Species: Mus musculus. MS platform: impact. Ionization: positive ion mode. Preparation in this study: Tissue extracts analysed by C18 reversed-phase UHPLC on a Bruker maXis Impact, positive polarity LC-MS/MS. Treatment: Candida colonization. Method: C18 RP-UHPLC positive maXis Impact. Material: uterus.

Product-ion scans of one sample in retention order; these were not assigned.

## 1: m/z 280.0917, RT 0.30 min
(142.9473 4)
(164.9297 100)
(180.9025 6)
(182.9048 4)
(186.9130 17)
(204.9200 8)
(221.0197 12)

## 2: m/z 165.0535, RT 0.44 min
(79.0530 4)
(84.9570 5)
(91.0539 5)
(93.0682 4)
(103.0537 65)
(104.0565 4)
(105.0448 13)
(107.0493 5)
(118.0657 3)
(120.0802 100)
(121.0872 4)

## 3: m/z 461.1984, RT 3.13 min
(139.1113 1)
(162.0202 2)
(459.0880 1)
(459.1833 30)
(461.1990 100)

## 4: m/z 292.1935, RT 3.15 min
(79.0558 13)
(81.0700 20)
(84.0821 21)
(85.0651 6)
(99.0440 24)
(102.0903 39)
(115.0387 8)
(123.1160 31)
(126.0541 9)
(128.1062 11)
(137.0440 8)
(143.0942 24)
(145.0494 93)
(159.0651 18)
(162.0745 6)
(193.1385 7)
(202.1066 100)
(203.1121 8)
(216.1218 27)
(228.1246 9)
(245.1479 13)
(284.1819 8)

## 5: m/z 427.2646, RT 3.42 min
(81.0705 6)
(84.0803 3)
(95.0859 3)
(99.0434 6)
(102.0910 9)
(115.0389 13)
(123.1161 19)
(124.1191 3)
(143.0935 6)
(159.0654 34)
(176.0905 4)
(202.1067 13)
(203.1093 3)
(216.1221 100)
(217.1250 7)
(242.1378 6)
(285.1825 4)

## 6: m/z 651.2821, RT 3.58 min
(129.1003 3)
(184.0746 2)
(649.2662 17)
(651.2835 100)

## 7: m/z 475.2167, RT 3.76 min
(84.0821 3)
(102.0905 21)
(123.1181 6)
(202.1035 4)
(403.1930 20)
(404.2072 4)
(473.2852 8)
(475.2160 100)

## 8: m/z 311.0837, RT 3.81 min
(92.0509 15)
(108.0451 30)
(110.0603 4)
(125.0588 3)
(127.0508 3)
(141.0547 4)
(154.0625 8)
(155.0704 8)
(156.0128 39)
(156.0781 100)
(157.0151 2)
(157.0801 7)
(173.0588 6)
(218.0239 7)
(230.0815 4)
(245.1068 11)
(311.0849 19)

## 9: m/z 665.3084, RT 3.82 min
(120.0814 3)
(622.0316 9)
(663.2899 17)
(665.3072 100)

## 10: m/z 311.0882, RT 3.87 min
(92.0518 21)
(93.0565 2)
(108.0468 38)
(109.0499 2)
(110.0624 3)
(125.0610 3)
(127.0531 4)
(141.0564 4)
(154.0646 11)
(155.0721 8)
(156.0149 38)
(156.0802 100)
(157.0177 3)
(157.0831 7)
(173.0622 8)
(218.0281 8)
(230.0850 5)
(245.1087 10)
(311.0883 17)

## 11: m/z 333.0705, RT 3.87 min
(108.0475 4)
(137.0486 9)
(145.0521 7)
(156.0161 5)
(156.0795 11)
(202.1122 6)
(212.0362 4)
(255.1156 4)
(311.0915 4)
(331.2191 4)
(333.0711 100)

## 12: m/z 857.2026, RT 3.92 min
(70.0679 19)
(84.0836 31)
(86.0993 38)
(102.0580 28)
(104.0560 47)
(129.1056 92)
(136.0786 23)
(149.0789 30)
(187.1495 54)
(201.1294 26)
(215.1461 37)
(260.1141 100)
(300.1293 21)
(373.2016 39)
(401.1796 25)
(661.4323 23)
(725.9588 27)
(726.4611 25)
(790.0056 29)
(790.5082 28)
(854.0375 24)
(854.5402 22)

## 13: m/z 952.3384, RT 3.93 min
(86.0993 24)
(104.0552 23)
(129.1057 57)
(149.0786 28)
(187.1490 37)
(201.1303 26)
(215.1447 31)
(229.1255 15)
(243.1431 21)
(260.1143 100)
(261.1174 18)
(300.1257 21)
(344.1918 28)
(373.2043 46)
(401.1802 19)
(725.9626 17)
(726.4539 21)
(790.0059 31)
(790.5034 22)
(854.0372 17)
(913.7390 19)
(952.3329 15)

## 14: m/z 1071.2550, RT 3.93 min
(86.0997 15)
(104.0555 16)
(129.1066 22)
(149.0786 31)
(187.1497 22)
(201.1287 16)
(215.1455 16)
(260.1141 100)
(261.1678 12)
(262.1142 12)
(300.1294 13)
(344.1920 19)
(373.2010 47)
(520.2749 16)
(619.3410 12)
(675.4151 12)
(731.9604 14)
(903.0555 18)
(909.8806 14)
(1017.1134 13)
(1017.6162 12)
(1071.2493 14)

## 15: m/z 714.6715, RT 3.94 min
(84.0477 20)
(84.0835 32)
(86.0996 41)
(102.0583 30)
(104.0560 29)
(110.0733 15)
(120.0845 22)
(129.1060 100)
(136.0796 48)
(149.0788 26)
(157.1031 14)
(186.1300 21)
(187.1492 43)
(201.1288 19)
(203.0733 14)
(215.1457 22)
(260.1143 58)
(300.1292 17)
(304.1233 15)
(373.2034 20)
(661.4293 21)
(661.9310 14)

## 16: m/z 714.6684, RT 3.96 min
(70.0682 28)
(84.0478 20)
(84.0836 34)
(86.0988 36)
(102.0581 20)
(104.0555 27)
(110.0745 20)
(120.0832 18)
(129.1054 100)
(136.0790 27)
(149.0778 20)
(186.1267 18)
(187.1474 35)
(201.1300 16)
(203.0708 18)
(209.0981 13)
(215.1454 18)
(240.1421 13)
(260.1122 46)
(373.1994 15)
(401.1784 14)
(661.9271 17)

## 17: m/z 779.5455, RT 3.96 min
(70.0676 18)
(84.0452 15)
(84.0835 23)
(86.0991 34)
(102.0567 14)
(104.0546 24)
(120.0818 18)
(129.1053 100)
(136.0784 31)
(149.0788 29)
(187.1472 40)
(201.1292 17)
(215.1454 23)
(260.1120 66)
(300.1275 19)
(304.1205 20)
(373.1974 22)
(401.1768 13)
(661.4246 14)
(661.9295 13)
(725.9504 20)
(726.4502 23)

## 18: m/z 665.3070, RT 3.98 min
(84.0810 2)
(86.0976 3)
(101.0716 1)
(110.0718 1)
(129.1017 2)
(475.2179 2)
(476.2286 1)
(622.0350 3)
(663.2994 3)
(665.3059 100)

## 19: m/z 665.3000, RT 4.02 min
(129.1025 10)
(184.0744 7)
(622.0241 12)
(663.2833 9)
(665.3015 100)

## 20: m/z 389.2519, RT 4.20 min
(202.1077 6)
(266.1576 8)
(389.2521 100)

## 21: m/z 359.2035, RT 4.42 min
(177.0879 100)
(178.0880 14)
(207.0984 13)
(253.1412 5)

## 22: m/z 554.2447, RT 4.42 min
(184.0716 2)
(213.1112 4)
(536.2292 6)
(537.2443 2)
(554.2468 100)

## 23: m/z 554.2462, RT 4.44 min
(105.0719 3)
(184.0718 9)
(536.2383 10)
(537.2386 5)
(554.2452 100)

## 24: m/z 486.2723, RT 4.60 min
(184.0739 5)
(202.1065 4)
(484.2586 21)
(486.2719 100)

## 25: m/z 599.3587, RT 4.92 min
(104.1067 4)
(155.0681 4)
(184.0721 22)
(373.1986 8)
(375.2009 5)
(597.3425 9)
(599.3575 100)

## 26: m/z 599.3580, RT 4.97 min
(104.1085 3)
(155.0697 2)
(184.0715 16)
(514.3016 3)
(539.2350 4)
(597.3397 5)
(599.3569 100)

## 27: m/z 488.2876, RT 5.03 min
(184.0711 3)
(403.2333 4)
(404.2399 2)
(428.8536 2)
(486.2754 7)
(488.2891 100)

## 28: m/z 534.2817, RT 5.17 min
(86.0951 5)
(104.1066 14)
(173.0193 5)
(173.0808 4)
(184.0405 4)
(184.0729 100)
(185.0765 8)
(500.3106 4)
(518.3212 22)
(519.3232 4)

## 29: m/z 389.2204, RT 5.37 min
(389.2203 100)

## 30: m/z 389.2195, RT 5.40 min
(387.2083 1)
(389.2194 100)

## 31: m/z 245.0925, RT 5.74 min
(91.0546 20)
(98.9752 28)
(105.0699 14)
(107.0851 100)
(110.9745 22)
(114.0329 11)
(116.9845 12)
(119.0850 26)
(123.0378 38)
(128.9843 31)
(132.0422 35)
(133.0639 14)
(134.9969 13)
(135.0795 76)
(136.9931 9)
(146.9964 14)
(155.0016 7)
(165.0085 10)
(173.0098 14)
(181.0693 9)
(209.0460 7)
(227.0552 8)

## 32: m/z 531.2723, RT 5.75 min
(107.0845 2)
(119.0847 100)
(120.0880 11)
(129.0532 2)
(133.0639 14)
(135.0800 5)
(263.1258 10)

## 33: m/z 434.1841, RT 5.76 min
(107.0845 18)
(111.0433 4)
(119.0847 100)
(120.0884 9)
(129.0537 4)
(133.0646 5)
(133.1010 4)
(135.0794 50)
(136.0831 5)
(143.0009 4)
(153.0307 10)
(161.0113 4)
(161.0954 5)
(166.0383 10)
(175.0428 12)
(178.0555 4)
(185.0105 4)
(203.0227 6)
(221.0317 4)
(233.0742 11)
(300.1096 4)
(303.1177 7)

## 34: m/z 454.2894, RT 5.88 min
(137.1327 3)
(184.0746 9)
(282.2780 100)
(283.2804 22)
(311.2588 19)

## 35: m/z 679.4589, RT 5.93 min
(184.0729 21)
(679.4607 100)

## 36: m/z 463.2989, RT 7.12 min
(86.0962 7)
(140.0665 6)
(155.0070 6)
(184.0713 23)
(294.3137 18)
(295.3136 4)
(461.3090 5)
(463.2991 100)

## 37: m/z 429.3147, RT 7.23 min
(184.0721 30)
(384.3198 7)
(426.3462 5)
(429.3121 100)

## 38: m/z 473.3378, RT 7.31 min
(184.0697 24)
(473.3386 100)

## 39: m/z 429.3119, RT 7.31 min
(85.0268 10)
(86.0958 4)
(184.0717 19)
(190.9597 4)
(429.3123 100)

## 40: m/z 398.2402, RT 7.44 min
(124.9970 5)
(145.0984 5)
(163.0156 6)
(172.9472 7)
(184.0713 25)
(337.1995 6)
(357.2324 6)
(398.2400 100)

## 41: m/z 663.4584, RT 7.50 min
(86.0960 1)
(184.0703 26)
(185.0731 2)
(341.2976 1)
(479.3307 1)
(485.3570 1)
(660.4201 1)
(663.4573 100)

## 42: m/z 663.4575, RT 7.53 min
(184.0703 62)
(185.0711 4)
(273.1277 2)
(284.3289 2)
(307.2951 2)
(341.2991 2)
(477.3577 3)
(482.3419 2)
(663.4568 100)

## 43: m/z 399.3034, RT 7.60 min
(115.9641 1)
(124.9969 2)
(175.0127 2)
(184.0710 10)
(231.0754 3)
(255.9990 1)
(259.0076 1)
(264.2693 2)
(274.0038 1)
(311.2875 2)
(319.1887 1)
(329.1967 2)
(331.2140 2)
(339.2181 1)
(397.2273 1)
(399.3021 100)

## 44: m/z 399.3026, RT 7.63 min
(91.0511 2)
(104.1031 2)
(124.9973 5)
(163.0131 3)
(175.0112 4)
(184.0705 25)
(231.0709 3)
(255.9964 2)
(273.0161 2)
(311.2900 11)
(337.1989 5)
(339.2046 2)
(399.3015 100)

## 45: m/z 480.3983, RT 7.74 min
(85.0268 48)
(144.0987 13)
(184.0700 28)
(264.2672 5)
(319.2923 4)
(371.2628 5)
(478.3308 5)
(480.3976 100)

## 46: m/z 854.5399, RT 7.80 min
(86.0950 4)
(184.0702 100)
(185.0727 6)
(669.4591 4)
(671.4764 12)
(672.4809 4)
(673.4884 3)
(675.5078 2)
(793.4523 6)
(794.4590 2)
(795.4673 13)
(796.4660 7)
(797.4830 3)
(836.5269 3)
(838.5420 3)
(851.5106 2)
(852.5229 7)
(854.5401 17)

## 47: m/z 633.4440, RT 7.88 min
(184.0716 10)
(239.1200 1)
(267.2579 1)
(341.2950 1)
(631.4470 1)
(633.4445 100)

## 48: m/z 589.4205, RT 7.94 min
(86.0952 3)
(184.0706 23)
(264.2650 3)
(478.3202 8)
(519.2556 5)
(589.4208 100)

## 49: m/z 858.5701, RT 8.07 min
(86.0946 2)
(184.0698 100)
(185.0728 7)
(675.5090 9)
(676.5095 4)
(677.4636 3)
(799.5003 11)
(800.5028 5)
(838.5462 3)
(855.5401 3)
(856.5522 6)
(858.5715 17)

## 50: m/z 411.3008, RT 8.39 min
(184.0735 12)
(337.2008 10)
(411.3005 100)

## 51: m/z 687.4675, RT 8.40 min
(86.0947 2)
(184.0693 24)
(317.2051 3)
(335.2148 5)
(373.2260 3)
(391.2372 5)
(684.4387 4)
(685.4514 100)
(685.9487 14)
(687.4691 72)

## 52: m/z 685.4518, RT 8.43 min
(184.0699 8)
(311.2899 2)
(317.2023 6)
(327.2239 2)
(333.1994 2)
(335.2111 4)
(373.2306 3)
(374.2305 2)
(389.2235 2)
(391.2350 4)
(392.2407 2)
(407.2363 2)
(682.4042 2)
(683.4344 6)
(685.4528 100)

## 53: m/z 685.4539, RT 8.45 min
(184.0696 5)
(317.2020 5)
(318.2005 2)
(333.1924 2)
(335.2133 4)
(373.2325 2)
(391.2381 2)
(571.3508 2)
(682.4299 4)
(683.4336 5)
(685.4542 100)

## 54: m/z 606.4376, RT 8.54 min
(86.0948 4)
(104.1051 21)
(124.9925 3)
(184.0687 100)
(185.0732 5)
(423.3760 6)
(478.3235 3)
(544.3447 3)
(588.4207 4)
(603.4323 3)
(606.4393 32)

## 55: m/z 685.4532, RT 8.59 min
(184.0685 12)
(317.2036 2)
(335.2189 2)
(389.2199 2)
(391.2342 3)
(531.3527 2)
(682.4236 3)
(683.4354 28)
(685.4509 100)

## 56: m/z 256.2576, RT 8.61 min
(70.0642 8)
(81.0687 5)
(83.0836 6)
(84.0793 18)
(238.2485 14)
(256.2574 100)

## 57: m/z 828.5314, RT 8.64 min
(86.0944 4)
(146.9782 17)
(184.0688 100)
(185.0712 7)
(623.4918 6)
(624.4937 3)
(645.4725 28)
(646.4763 12)
(647.4810 3)
(769.4627 26)
(770.4641 14)
(771.4680 4)
(826.5779 4)
(828.5323 40)

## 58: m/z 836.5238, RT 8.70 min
(86.0949 4)
(146.9785 5)
(184.0688 100)
(185.0723 6)
(651.4463 3)
(653.4620 32)
(654.4654 12)
(655.4720 8)
(656.4810 2)
(777.4524 29)
(778.4554 13)
(779.4652 8)
(780.4733 3)
(834.5215 2)
(834.5746 4)
(836.5250 23)

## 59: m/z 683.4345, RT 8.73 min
(85.0990 3)
(184.0686 14)
(227.1735 3)
(317.1982 3)
(319.2207 4)
(389.2229 5)
(680.4033 3)
(681.4307 4)
(683.4333 100)

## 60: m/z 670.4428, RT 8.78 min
(184.0713 5)
(283.2595 2)
(447.2850 2)
(667.4295 4)
(670.4448 100)
